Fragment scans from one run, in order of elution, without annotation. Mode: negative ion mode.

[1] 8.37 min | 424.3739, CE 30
185.0227 ... 2 | 186.0252 ... 1 | 255.2330 ... 27 | 256.2366 ... 100

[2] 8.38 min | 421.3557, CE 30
110.9849 ... 51 | 152.9948 ... 8 | 167.0111 ... 13 | 184.8817 ... 1 |
185.0224 ... 100 | 185.0749 ... 1 | 185.0905 ... 3 | 185.1050 ... 2 |
185.1946 ... 3 | 185.2135 ... 2 | 185.2330 ... 1 | 185.8332 ... 2 |
185.8837 ... 2 | 253.2173 ... 10

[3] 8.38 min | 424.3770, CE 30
185.0225 ... 2 | 255.2328 ... 23 | 256.2365 ... 100

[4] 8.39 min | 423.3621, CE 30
185.0221 ... 2 | 255.2333 ... 100

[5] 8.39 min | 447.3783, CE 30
110.9849 ... 3 | 167.0106 ... 6 | 185.0225 ... 1 | 261.2229 ... 1 |
279.2332 ... 100 | 279.3342 ... 6

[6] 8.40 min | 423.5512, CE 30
110.9848 ... 1 | 185.0222 ... 1 | 255.2331 ... 100

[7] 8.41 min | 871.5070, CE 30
255.2327 ... 50 | 256.2391 ... 17 | 257.2366 ... 10 | 279.2338 ... 30 |
423.2511 ... 83 | 424.2574 ... 22 | 425.2549 ... 10 | 447.2522 ... 100 |
871.5015 ... 30

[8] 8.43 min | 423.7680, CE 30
185.0223 ... 2 | 255.2330 ... 30 | 256.2368 ... 100 | 256.3173 ... 3

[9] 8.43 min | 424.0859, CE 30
185.0226 ... 2 | 255.2333 ... 27 | 256.2366 ... 100 | 256.3229 ... 1

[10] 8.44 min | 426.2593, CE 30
255.2335 ... 37 | 256.2361 ... 100 | 257.2394 ... 60 | 258.2432 ... 53

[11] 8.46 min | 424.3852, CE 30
185.0219 ... 2 | 255.2333 ... 26 | 256.2365 ... 100 | 256.3225 ... 2

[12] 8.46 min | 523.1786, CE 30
110.9856 ... 20 | 163.8964 ... 32 | 164.9049 ... 82 | 164.9950 ... 26 |
178.8833 ... 98 | 178.9211 ... 37 | 193.9074 ... 90 | 194.9157 ... 100 |
210.9100 ... 45 | 249.9358 ... 54 | 255.2324 ... 31 | 266.9374 ... 39 |
267.9449 ... 48 | 523.1783 ... 93

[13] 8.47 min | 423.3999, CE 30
185.0223 ... 1 | 255.2331 ... 100

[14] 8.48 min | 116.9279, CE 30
100.9246 ... 100

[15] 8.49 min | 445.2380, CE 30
277.2174 ... 100

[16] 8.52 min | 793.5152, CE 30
793.5161 ... 100

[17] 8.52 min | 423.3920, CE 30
110.9851 ... 1 | 167.0110 ... 1 | 185.0224 ... 1 | 255.2332 ... 100

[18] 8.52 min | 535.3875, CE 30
489.3795 ... 100

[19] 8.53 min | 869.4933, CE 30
255.2328 ... 58 | 423.2521 ... 100 | 869.4961 ... 47

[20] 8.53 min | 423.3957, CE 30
110.9849 ... 1 | 167.0116 ... 2 | 185.0228 ... 1 | 255.2332 ... 100

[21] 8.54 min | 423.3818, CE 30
110.9853 ... 1 | 167.0110 ... 2 | 185.0222 ... 1 | 255.2332 ... 100

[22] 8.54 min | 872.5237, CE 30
100.9334 ... 49 | 130.9437 ... 100

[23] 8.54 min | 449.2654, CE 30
281.2480 ... 100

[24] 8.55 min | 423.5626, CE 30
110.9848 ... 2 | 167.0110 ... 3 | 185.0222 ... 2 | 255.2331 ... 100

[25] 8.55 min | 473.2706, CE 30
305.2496 ... 100 | 473.2673 ... 11

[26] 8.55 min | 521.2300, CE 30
255.2329 ... 100 | 423.2595 ... 5

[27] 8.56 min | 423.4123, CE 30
110.9851 ... 2 | 167.0112 ... 3 | 185.0222 ... 2 | 255.2331 ... 100

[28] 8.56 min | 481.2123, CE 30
122.6149 ... 6 | 255.2325 ... 100 | 255.6437 ... 7 | 413.2132 ... 5

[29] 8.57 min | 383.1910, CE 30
116.9278 ... 100

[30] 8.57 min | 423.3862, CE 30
110.9852 ... 2 | 167.0110 ... 4 | 185.0222 ... 1 | 255.2332 ... 100

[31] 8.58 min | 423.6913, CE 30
110.9855 ... 3 | 167.0114 ... 5 | 185.0215 ... 2 | 255.2328 ... 100 |
255.3197 ... 3 | 256.2368 ... 23

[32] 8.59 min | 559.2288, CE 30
255.2335 ... 100 | 423.2533 ... 43

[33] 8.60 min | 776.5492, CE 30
477.1300 ... 7 | 560.5128 ... 19 | 740.5745 ... 100 | 776.5455 ... 24

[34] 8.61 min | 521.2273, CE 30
167.0118 ... 13 | 255.2336 ... 100 | 423.2546 ... 11

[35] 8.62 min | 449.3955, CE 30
185.0231 ... 2 | 281.2489 ... 100 | 281.3517 ... 3

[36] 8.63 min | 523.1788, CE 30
100.9325 ... 27 | 154.9452 ... 27 | 164.9052 ... 100 | 178.8829 ... 36 |
178.9215 ... 19 | 193.9075 ... 91 | 194.9146 ... 68 | 248.9242 ... 11 |
249.9373 ... 19 | 255.2323 ... 20 | 355.1607 ... 15 | 523.1821 ... 17

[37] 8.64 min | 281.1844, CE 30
187.4495 ... 100

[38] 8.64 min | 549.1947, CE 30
164.9049 ... 92 | 167.0100 ... 55 | 178.8846 ... 57 | 193.9073 ... 74 |
206.9165 ... 29 | 255.2322 ... 100 | 423.2554 ... 32

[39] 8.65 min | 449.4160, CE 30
185.0224 ... 1 | 281.2489 ... 100 | 281.3493 ... 1

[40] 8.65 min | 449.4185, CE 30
185.0222 ... 2 | 281.2489 ... 100 | 281.3492 ... 1

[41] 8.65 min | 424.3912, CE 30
110.9852 ... 3 | 167.0114 ... 6 | 168.0141 ... 1 | 185.0229 ... 2 |
255.2332 ... 29 | 256.2366 ... 100 | 256.3224 ... 2

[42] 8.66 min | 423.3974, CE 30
110.9851 ... 2 | 167.0114 ... 6 | 255.2332 ... 100

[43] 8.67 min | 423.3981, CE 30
110.9851 ... 2 | 167.0113 ... 5 | 185.0222 ... 1 | 255.2331 ... 100

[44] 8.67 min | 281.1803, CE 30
106.4668 ... 100

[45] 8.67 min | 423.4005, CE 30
110.9851 ... 2 | 167.0115 ... 6 | 185.0223 ... 1 | 255.2330 ... 100

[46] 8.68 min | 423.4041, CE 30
110.9852 ... 2 | 167.0113 ... 6 | 185.0229 ... 2 | 255.2332 ... 100

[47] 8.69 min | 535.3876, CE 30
255.2354 ... 63 | 489.3799 ... 100

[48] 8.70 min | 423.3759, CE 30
110.9850 ... 3 | 167.0112 ... 6 | 185.0222 ... 1 | 255.2331 ... 100

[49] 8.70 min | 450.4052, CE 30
185.0222 ... 2 | 281.2489 ... 22 | 282.2523 ... 100 | 282.3448 ... 3 |
282.6967 ... 1

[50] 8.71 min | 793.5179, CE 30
222.4977 ... 3 | 647.2737 ... 2 | 793.5185 ... 100

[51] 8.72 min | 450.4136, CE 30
167.0114 ... 1 | 185.0228 ... 2 | 281.2489 ... 23 | 282.2520 ... 100 |
282.3392 ... 2

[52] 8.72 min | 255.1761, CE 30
125.0632 ... 100

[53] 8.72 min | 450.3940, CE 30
185.0220 ... 3 | 281.2485 ... 24 | 282.2523 ... 100 | 282.3389 ... 2

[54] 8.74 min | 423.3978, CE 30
110.9850 ... 3 | 167.0113 ... 6 | 185.0224 ... 2 | 255.2331 ... 100

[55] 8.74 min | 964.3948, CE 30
444.3488 ... 100 | 895.8871 ... 92

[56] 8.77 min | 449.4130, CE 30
185.0228 ... 2 | 281.2489 ... 100

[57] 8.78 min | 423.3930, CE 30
110.9846 ... 3 | 167.0113 ... 7 | 185.0225 ... 1 | 255.2332 ... 100

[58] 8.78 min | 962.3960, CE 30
258.3939 ... 77 | 333.7765 ... 100

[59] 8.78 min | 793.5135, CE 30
793.5163 ... 100

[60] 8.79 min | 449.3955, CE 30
185.0224 ... 2 | 281.2489 ... 100 | 281.3496 ... 2

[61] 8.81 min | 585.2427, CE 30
281.2495 ... 100 | 344.2676 ... 4 | 449.2673 ... 33

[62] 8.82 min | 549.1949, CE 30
164.9038 ... 100 | 193.9104 ... 48 | 194.9172 ... 45

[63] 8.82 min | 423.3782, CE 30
110.9847 ... 2 | 167.0109 ... 5 | 185.0223 ... 2 | 255.2331 ... 100 |
255.3194 ... 2

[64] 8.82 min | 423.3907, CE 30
110.9852 ... 2 | 167.0119 ... 7 | 185.0220 ... 1 | 255.2330 ... 100 |
255.3177 ... 2

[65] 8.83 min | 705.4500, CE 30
277.2178 ... 100

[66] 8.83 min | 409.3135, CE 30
335.2361 ... 6 | 409.3111 ... 100

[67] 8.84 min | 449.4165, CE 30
167.0118 ... 1 | 185.0221 ... 2 | 281.2488 ... 100 | 281.3500 ... 2

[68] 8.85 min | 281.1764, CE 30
219.3614 ... 100

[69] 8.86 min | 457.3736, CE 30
313.2546 ... 21 | 342.0120 ... 6 | 368.8121 ... 4 | 385.3147 ... 100 |
457.3750 ... 45

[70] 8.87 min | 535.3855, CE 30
489.3792 ... 100

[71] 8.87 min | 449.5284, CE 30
167.0116 ... 3 | 185.0222 ... 2 | 281.2488 ... 100 | 281.3505 ... 3

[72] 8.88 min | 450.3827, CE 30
110.9846 ... 1 | 167.0108 ... 4 | 168.0148 ... 2 | 185.0235 ... 2 |
281.2490 ... 23 | 282.2523 ... 100 | 282.3281 ... 2 | 282.7291 ... 1

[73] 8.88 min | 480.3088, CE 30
152.9948 ... 61 | 171.0060 ... 68 | 406.2682 ... 23 | 480.3120 ... 100

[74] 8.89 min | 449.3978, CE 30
110.9851 ... 1 | 167.0113 ... 4 | 185.0219 ... 2 | 281.2487 ... 100 |
281.3492 ... 2

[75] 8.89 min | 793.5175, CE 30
225.0043 ... 6 | 793.5176 ... 100

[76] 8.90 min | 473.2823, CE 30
473.2845 ... 100

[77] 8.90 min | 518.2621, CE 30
281.2482 ... 29 | 282.2516 ... 100

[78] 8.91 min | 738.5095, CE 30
279.2336 ... 100 | 738.5090 ... 61

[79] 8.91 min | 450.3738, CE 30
110.9854 ... 2 | 167.0115 ... 5 | 185.0226 ... 3 | 281.2493 ... 24 |
282.2523 ... 100 | 282.3342 ... 1 | 282.7095 ... 1 | 282.8558 ... 1

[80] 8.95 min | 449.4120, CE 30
110.9847 ... 2 | 167.0112 ... 5 | 185.0221 ... 2 | 281.2487 ... 100 |
281.3501 ... 3

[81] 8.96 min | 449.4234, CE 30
110.9849 ... 2 | 167.0114 ... 5 | 185.0225 ... 2 | 281.2487 ... 100 |
281.3435 ... 2

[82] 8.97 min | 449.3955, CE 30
110.9851 ... 2 | 167.0111 ... 7 | 185.0226 ... 2 | 281.2487 ... 100 |
281.3482 ... 3

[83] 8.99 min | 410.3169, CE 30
410.3151 ... 100

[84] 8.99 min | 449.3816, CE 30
110.9851 ... 2 | 167.0112 ... 6 | 185.0219 ... 2 | 281.2487 ... 100 |
281.3501 ... 3

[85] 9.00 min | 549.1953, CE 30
164.9061 ... 68 | 255.2365 ... 100

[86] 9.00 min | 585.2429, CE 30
281.2488 ... 100 | 449.2658 ... 48

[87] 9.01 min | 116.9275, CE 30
100.9261 ... 100

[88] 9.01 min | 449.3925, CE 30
110.9849 ... 2 | 167.0115 ... 7 | 185.0222 ... 1 | 281.2489 ... 100 |
281.3528 ... 5

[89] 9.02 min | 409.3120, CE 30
335.2398 ... 3 | 409.3119 ... 100

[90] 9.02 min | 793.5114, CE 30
793.5145 ... 100

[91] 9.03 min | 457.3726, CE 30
313.2578 ... 11 | 367.3076 ... 6 | 385.3145 ... 100 | 457.3704 ... 34

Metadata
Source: Ipomoea batatas
Mass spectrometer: Shimadzu LCMS-9030
Study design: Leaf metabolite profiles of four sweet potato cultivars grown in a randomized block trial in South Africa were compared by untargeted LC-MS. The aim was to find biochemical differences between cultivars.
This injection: material: leaves; extract: 80% methanol; strain: Bellevue; method: reversed-phase C18, negative mode, Shimadzu LCMS-9030 qTOF; number: 3
Study: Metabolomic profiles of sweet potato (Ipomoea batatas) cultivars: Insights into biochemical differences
